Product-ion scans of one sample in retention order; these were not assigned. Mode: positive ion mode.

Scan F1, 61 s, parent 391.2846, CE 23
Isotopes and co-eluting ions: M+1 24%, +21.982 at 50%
strong (>30%): 228.969 88.978 97.066 146.986 385.142 294.076 147.956 286.224

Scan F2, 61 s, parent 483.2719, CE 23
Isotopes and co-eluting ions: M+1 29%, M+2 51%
strong (>30%): 202.078
medium (5-30%): 203.082 78.897 245.178 157.958 69.940 399.479 103.049 255.282

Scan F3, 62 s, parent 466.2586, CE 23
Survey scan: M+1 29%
strong (>30%): 202.078 228.963
medium (5-30%): 84.870 375.923 51.067 366.719 395.183 53.985

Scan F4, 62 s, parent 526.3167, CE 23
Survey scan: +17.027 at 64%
strong (>30%): 202.079 228.961 228.973
medium (5-30%): 100.917 397.879 56.077

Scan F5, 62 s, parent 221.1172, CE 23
strong (>30%): 221.117
medium (5-30%): 90.977 202.078 203.081
weak (<5%): 112.854 89.921 72.076 86.929

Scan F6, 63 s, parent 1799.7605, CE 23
strong (>30%): 202.078
medium (5-30%): 203.083 809.834 1033.573 217.862 228.972 498.415 771.095 162.143 166.696 901.635 266.125 464.993 165.175 211.641 538.033

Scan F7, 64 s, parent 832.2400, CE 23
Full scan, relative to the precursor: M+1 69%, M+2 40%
strong (>30%): 355.069
medium (5-30%): 299.063 239.095 202.066 415.036 429.089 281.052 221.085 228.970 503.175 515.823 239.234 543.911 393.836 617.120 783.665

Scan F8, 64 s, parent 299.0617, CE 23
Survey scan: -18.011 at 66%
strong (>30%): 225.127 228.967 202.066 299.062 179.144 166.856 230.965

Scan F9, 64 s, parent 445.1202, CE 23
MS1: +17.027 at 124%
strong (>30%): 359.029 228.964 303.717 52.906 163.067 58.967

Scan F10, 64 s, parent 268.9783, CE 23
strong (>30%): 90.749 118.804 57.756 51.400 192.595 88.893 106.342 137.471 84.760 112.419

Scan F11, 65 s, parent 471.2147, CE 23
strong (>30%): 471.213
medium (5-30%): 228.964 51.898 164.143 124.978 379.892 317.210 171.145 319.864

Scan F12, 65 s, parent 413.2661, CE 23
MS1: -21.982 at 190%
strong (>30%): 413.266
medium (5-30%): 228.966 202.066 61.091 170.220 406.370 100.967 180.007 278.780

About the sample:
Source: Homo sapiens
Acquired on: Thermo Orbitrap Exploris 240
Material: cultured fibroblast cells
Treatment: HCMV infection (TB40/E-GFP)
Time: 72 hours post infection
Strain: HFF-hTERT fibroblasts
Sample: sample source: Primary human fibroblast cells (HFF)
Study: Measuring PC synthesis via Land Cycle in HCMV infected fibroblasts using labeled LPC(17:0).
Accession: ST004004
